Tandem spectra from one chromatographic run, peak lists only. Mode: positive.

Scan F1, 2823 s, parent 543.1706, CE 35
276.2766: 115 / 380.3830: 161 / 381.3842: 501 / 382.2537: 317 / 396.2064: 122 / 413.7668: 114
414.6813: 289 / 415.3137: 128 / 469.6710: 108 / 471.2912: 110 / 479.9509: 334 / 481.3411: 165
482.2967: 162 / 506.5120: 142 / 508.3793: 134 / 521.9190: 298 / 525.4162: 704 / 526.3588: 999

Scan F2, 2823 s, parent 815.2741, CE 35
370.0312: 207 / 407.3422: 270 / 413.8492: 231 / 431.0450: 340 / 449.4102: 271 / 511.4572: 299
593.5344: 297 / 597.3122: 260 / 605.0672: 444 / 617.3168: 302 / 635.2449: 371 / 686.6093: 287
698.7065: 325 / 740.1476: 361 / 753.2031: 204 / 785.1921: 216 / 796.7150: 509 / 797.4536: 999

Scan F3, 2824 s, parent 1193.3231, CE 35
709.4166: 252 / 788.5367: 142 / 989.4430: 184 / 1030.4541: 535 / 1045.0760: 485 / 1125.1406: 212
1146.1464: 999 / 1174.0356: 125

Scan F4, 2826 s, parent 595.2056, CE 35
286.1417: 25 / 301.1895: 999 / 433.3569: 21 / 463.1143: 397 / 577.3447: 27

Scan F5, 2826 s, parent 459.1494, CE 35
155.0901: 49 / 178.9711: 47 / 203.0919: 48 / 211.0848: 999 / 223.1682: 38 / 230.8365: 34
235.0783: 286 / 253.1477: 130 / 277.0966: 239 / 301.1759: 91 / 319.1885: 264 / 405.1044: 195
412.7267: 37 / 422.0851: 64 / 423.1609: 395 / 440.4273: 118 / 441.2195: 434 / 450.0876: 43

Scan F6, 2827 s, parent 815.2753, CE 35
335.2545: 248 / 437.2369: 184 / 440.7921: 221 / 480.0795: 258 / 507.6761: 334 / 591.1981: 276
599.0718: 312 / 679.5065: 239 / 709.4465: 216 / 750.7819: 188 / 752.5812: 201 / 761.1283: 246
771.1285: 370 / 772.1882: 497 / 779.1252: 616 / 796.5428: 999 / 797.2202: 528 / 797.8914: 212

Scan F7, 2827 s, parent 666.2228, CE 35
225.2756: 386 / 285.1248: 447 / 304.1635: 773 / 320.1666: 353 / 362.9636: 321 / 389.2369: 380
414.4729: 376 / 495.5812: 532 / 503.0475: 316 / 519.3542: 670 / 523.2975: 597 / 525.4383: 999
526.5167: 477 / 637.2527: 576 / 647.4097: 790 / 648.3880: 577 / 649.2080: 292 / 657.0800: 605

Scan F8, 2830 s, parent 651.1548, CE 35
271.1002: 999 / 433.0899: 244 / 489.1467: 26 / 519.1926: 21

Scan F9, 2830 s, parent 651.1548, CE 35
271.1244: 999 / 272.1716: 94 / 433.1219: 267 / 434.0671: 40 / 489.1680: 35 / 519.2404: 23

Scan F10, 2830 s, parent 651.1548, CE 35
271.1041: 999 / 272.0713: 993 / 273.0907: 93 / 433.1545: 165 / 434.1296: 324 / 435.2598: 57
490.1944: 50 / 520.2087: 38

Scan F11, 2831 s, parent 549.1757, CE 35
187.0657: 42 / 317.1256: 70 / 343.1530: 99 / 387.1695: 59 / 425.2222: 67 / 433.2751: 188
459.2977: 167 / 477.2131: 46 / 485.1526: 32 / 487.3247: 102 / 499.1732: 67 / 501.2653: 182
503.2419: 187 / 505.3636: 106 / 513.2530: 309 / 517.1189: 66 / 519.3220: 37 / 531.2181: 999

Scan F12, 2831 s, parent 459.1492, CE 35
154.9467: 50 / 179.1252: 106 / 183.1357: 46 / 203.1523: 52 / 211.0908: 999 / 223.1321: 64
235.1139: 473 / 253.1551: 192 / 277.1237: 294 / 301.1999: 140 / 319.0830: 390 / 405.1995: 231
413.1556: 41 / 423.0676: 569 / 440.5385: 135 / 441.1994: 444 / 442.9539: 44 / 449.5414: 56

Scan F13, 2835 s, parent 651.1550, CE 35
271.0848: 999 / 433.0779: 204 / 519.2397: 27

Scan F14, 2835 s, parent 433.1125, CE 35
271.0799: 999

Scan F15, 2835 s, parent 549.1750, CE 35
187.0007: 39 / 317.1296: 75 / 343.2266: 134 / 387.1942: 44 / 425.1191: 56 / 433.2955: 202
459.2959: 167 / 477.1698: 58 / 485.3093: 37 / 487.2908: 132 / 499.3142: 88 / 501.3094: 184
503.3197: 179 / 505.2881: 141 / 513.2604: 385 / 517.0613: 56 / 519.3497: 45 / 531.3235: 999

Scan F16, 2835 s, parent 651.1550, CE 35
271.1125: 999 / 272.0875: 103 / 433.0878: 201 / 434.1033: 31 / 489.2032: 24 / 519.0895: 33

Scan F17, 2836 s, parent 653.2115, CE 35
271.1484: 999 / 272.0892: 892 / 273.1168: 133 / 433.1628: 119 / 434.1271: 286 / 435.2242: 68
490.2568: 42 / 520.2086: 45

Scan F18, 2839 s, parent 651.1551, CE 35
271.1059: 999 / 433.1068: 196 / 489.1615: 22 / 519.2121: 42

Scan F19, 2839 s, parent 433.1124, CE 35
271.0757: 999

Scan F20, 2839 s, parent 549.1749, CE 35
187.0624: 41 / 317.0981: 56 / 337.1269: 39 / 343.1920: 143 / 387.1486: 51 / 425.2334: 71
433.2770: 176 / 459.2285: 179 / 477.2099: 60 / 485.2322: 36 / 487.2442: 125 / 499.2725: 74
501.2177: 188 / 503.3047: 186 / 505.2094: 134 / 513.3451: 379 / 517.1234: 65 / 531.2162: 999

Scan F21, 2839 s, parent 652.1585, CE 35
271.0813: 999 / 272.1382: 113 / 433.1400: 214 / 434.1274: 32 / 489.1704: 29 / 519.1880: 52

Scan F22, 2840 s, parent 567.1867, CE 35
187.0021: 113 / 257.1180: 35 / 271.1074: 160 / 272.1237: 178 / 273.2004: 60 / 433.1470: 45
434.2090: 107 / 485.2905: 42 / 487.3235: 100 / 499.3513: 72 / 503.2160: 188 / 505.2750: 97
513.3077: 132 / 517.2442: 139 / 519.1365: 36 / 521.2701: 125 / 531.2488: 999 / 549.1938: 818

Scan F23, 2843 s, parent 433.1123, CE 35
271.0833: 999

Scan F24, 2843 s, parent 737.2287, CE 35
271.1113: 999 / 433.0956: 567 / 575.3095: 99

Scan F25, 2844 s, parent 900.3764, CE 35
261.1131: 138 / 275.1601: 144 / 277.1019: 88 / 312.2380: 88 / 330.1615: 999 / 390.3489: 127
465.3357: 96 / 507.3057: 91 / 535.2154: 97 / 580.3766: 219 / 604.3138: 159 / 606.3599: 192
716.2869: 622 / 758.5978: 104 / 785.3918: 399 / 813.4382: 271 / 882.3246: 207 / 883.5141: 87

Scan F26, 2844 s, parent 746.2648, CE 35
267.1225: 242 / 379.1306: 195 / 387.2686: 295 / 399.1846: 120 / 545.1415: 120 / 572.9578: 138
583.1678: 231 / 584.3005: 370 / 590.5609: 172 / 617.3923: 190 / 662.0109: 222 / 709.9659: 274
710.9600: 176 / 727.5075: 183 / 728.3732: 999 / 729.2327: 626 / 732.1494: 239 / 740.3795: 229

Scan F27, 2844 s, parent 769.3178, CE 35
234.9110: 22 / 249.2262: 42 / 365.0866: 25 / 643.2580: 21 / 672.4616: 44 / 683.4976: 31
721.2034: 58 / 733.4530: 133 / 736.6321: 21 / 739.3017: 36 / 751.2987: 999

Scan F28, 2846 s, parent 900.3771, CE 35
261.0087: 114 / 275.0766: 113 / 312.2841: 108 / 330.2513: 999 / 390.2585: 134 / 465.2786: 138
507.2733: 123 / 535.2808: 138 / 580.4173: 228 / 604.2971: 102 / 606.3114: 155 / 716.4515: 584
719.3275: 102 / 758.3621: 195 / 785.4608: 336 / 813.3566: 289 / 882.5333: 214 / 883.4717: 103

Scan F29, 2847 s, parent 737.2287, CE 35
271.0903: 999 / 433.1191: 482 / 575.2619: 111

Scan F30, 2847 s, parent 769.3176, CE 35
589.2436: 22 / 607.2095: 23 / 720.6172: 21 / 721.3724: 47 / 732.8367: 77 / 733.5005: 128
739.3602: 34 / 751.3397: 999

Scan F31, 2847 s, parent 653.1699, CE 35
271.0863: 580 / 272.0795: 612 / 273.1969: 53 / 403.1666: 48 / 404.1786: 78 / 433.2309: 20
434.1520: 34 / 519.2383: 300 / 520.1758: 999 / 521.1330: 130

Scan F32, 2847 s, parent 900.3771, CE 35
261.1103: 221 / 275.0769: 150 / 312.1859: 98 / 330.2065: 999 / 331.1553: 137 / 390.2894: 142
507.2570: 92 / 580.1460: 182 / 604.2820: 131 / 606.1182: 174 / 716.3023: 611 / 717.3878: 153
758.4742: 152 / 785.4319: 357 / 813.3882: 186 / 814.4239: 124 / 882.4196: 155 / 883.4968: 125

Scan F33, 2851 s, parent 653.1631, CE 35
271.0956: 453 / 272.0580: 446 / 273.1544: 43 / 403.1323: 54 / 404.2361: 97 / 519.3532: 322
520.2070: 999 / 521.2390: 139

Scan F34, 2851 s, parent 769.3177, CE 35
249.1317: 48 / 703.1111: 28 / 721.4024: 112 / 733.3074: 216 / 750.7330: 89 / 751.4363: 999

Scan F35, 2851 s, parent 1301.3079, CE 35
1154.2394: 999

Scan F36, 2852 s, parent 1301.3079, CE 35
985.5464: 999 / 1092.3103: 392 / 1257.5304: 737

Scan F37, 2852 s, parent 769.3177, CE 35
463.4733: 21 / 561.4675: 20 / 607.3276: 20 / 719.9777: 22 / 721.1097: 32 / 727.9844: 39
733.3472: 102 / 734.2989: 102 / 740.8375: 27 / 743.5370: 50 / 751.3060: 999 / 752.2695: 541

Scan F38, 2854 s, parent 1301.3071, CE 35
975.9178: 999

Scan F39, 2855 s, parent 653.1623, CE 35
271.1001: 450 / 272.0506: 454 / 273.1029: 43 / 403.1888: 41 / 404.2192: 70 / 405.2182: 21
519.1487: 254 / 520.1546: 999 / 521.2044: 156

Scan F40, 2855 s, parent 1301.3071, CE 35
651.6060: 286 / 798.2372: 100 / 883.3429: 417 / 1170.4207: 280 / 1265.6481: 253 / 1274.9019: 999

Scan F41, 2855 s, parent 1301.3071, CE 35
836.5054: 713 / 1054.5083: 999 / 1240.6183: 251 / 1259.1919: 310 / 1267.5258: 339 / 1284.2393: 641

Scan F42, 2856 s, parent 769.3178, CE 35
594.1972: 35 / 608.3375: 46 / 653.7538: 34 / 689.0463: 40 / 704.3448: 77 / 704.9904: 31
707.5215: 54 / 710.2096: 30 / 713.2391: 31 / 721.1485: 64 / 722.1871: 268 / 726.4891: 31
733.4340: 73 / 734.2205: 160 / 734.9044: 32 / 738.9028: 39 / 751.2797: 664 / 752.3799: 999

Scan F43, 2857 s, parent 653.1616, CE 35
271.0836: 552 / 272.0611: 572 / 273.1780: 60 / 403.1779: 54 / 404.1957: 74 / 519.2541: 341
520.1456: 999 / 521.1323: 212

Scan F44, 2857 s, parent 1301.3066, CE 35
705.7311: 365 / 1016.3451: 999 / 1187.3384: 359 / 1256.5554: 243 / 1266.1807: 669

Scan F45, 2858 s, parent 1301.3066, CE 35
537.5975: 116 / 673.3655: 513 / 876.0922: 151 / 996.1709: 999 / 1023.5890: 247 / 1091.0361: 923
1154.2563: 236 / 1216.1641: 562

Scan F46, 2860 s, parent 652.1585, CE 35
271.1195: 951 / 272.1696: 86 / 403.1121: 80 / 433.2098: 21 / 475.1434: 21 / 519.1733: 999
520.1974: 157 / 565.1988: 29

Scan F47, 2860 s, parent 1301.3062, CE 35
900.3792: 927 / 1238.6104: 999

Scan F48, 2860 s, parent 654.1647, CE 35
271.1472: 702 / 272.1344: 510 / 273.1002: 398 / 274.1953: 52 / 403.2736: 31 / 404.2623: 25
405.1516: 61 / 435.1382: 25 / 477.1513: 27 / 519.1581: 164 / 520.1635: 325 / 521.1102: 999
522.1523: 177 / 567.1926: 60 / 635.1118: 21

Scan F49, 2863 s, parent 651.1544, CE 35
271.0717: 999 / 433.1241: 47 / 475.2367: 42 / 519.1600: 811 / 565.1639: 62

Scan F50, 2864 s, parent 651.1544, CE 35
271.1094: 999 / 272.0608: 147 / 403.2263: 30 / 433.1790: 51 / 475.1735: 32 / 519.1654: 723
520.2324: 172 / 565.1286: 56

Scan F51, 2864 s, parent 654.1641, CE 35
271.0965: 846 / 272.0858: 653 / 273.0823: 558 / 274.2027: 56 / 404.2671: 25 / 435.1885: 53
477.1996: 47 / 519.1976: 158 / 520.1711: 222 / 521.2041: 999 / 522.2824: 141 / 566.3939: 32
567.1601: 91

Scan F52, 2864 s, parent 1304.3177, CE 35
843.9711: 495 / 866.9077: 999 / 1030.8213: 322 / 1223.8756: 367 / 1285.7844: 694

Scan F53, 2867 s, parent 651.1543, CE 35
271.1025: 999 / 433.1385: 56 / 475.2119: 48 / 519.2676: 633 / 565.2075: 53

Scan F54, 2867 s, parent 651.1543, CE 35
271.0483: 999 / 272.1200: 165 / 433.1773: 55 / 475.2737: 47 / 519.1650: 679 / 520.2056: 161
565.1441: 72

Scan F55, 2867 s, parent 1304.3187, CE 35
963.9401: 999 / 1009.5857: 426 / 1285.5856: 900

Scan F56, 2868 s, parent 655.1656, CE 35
271.0886: 700 / 272.0688: 999 / 273.0890: 644 / 274.0929: 392 / 404.1858: 24 / 406.2769: 25
434.1190: 33 / 435.1063: 33 / 436.0916: 69 / 476.0844: 27 / 478.2090: 39 / 519.3355: 86
520.2294: 275 / 521.1456: 375 / 522.1594: 967 / 523.1364: 109 / 567.3552: 47 / 568.1981: 136

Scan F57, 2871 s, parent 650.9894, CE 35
271.1204: 999 / 433.0814: 48 / 475.1765: 36 / 519.2559: 619 / 565.1944: 50

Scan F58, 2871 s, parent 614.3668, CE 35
273.1083: 270 / 307.2696: 247 / 333.7158: 967 / 341.2717: 317 / 387.1821: 199 / 435.4191: 313
484.8683: 999 / 513.2410: 350 / 549.4563: 272 / 550.3523: 183 / 556.9070: 226 / 596.3416: 780

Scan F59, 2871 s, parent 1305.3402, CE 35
974.6843: 999

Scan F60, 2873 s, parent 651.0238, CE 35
271.1167: 999 / 403.2122: 22 / 433.1877: 55 / 475.1542: 34 / 519.1760: 587 / 565.2202: 55

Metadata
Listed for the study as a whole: Petroselinum crispum, blank sample
Mass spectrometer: LTQ-FT (Thermo Fisher Scientific)
Sample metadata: treatment: cultivation shelf grown; cultivar: Paramount; tissue: root; organism: Petroselinum crispum
Study: LC-MS analysis of parsley
Accession: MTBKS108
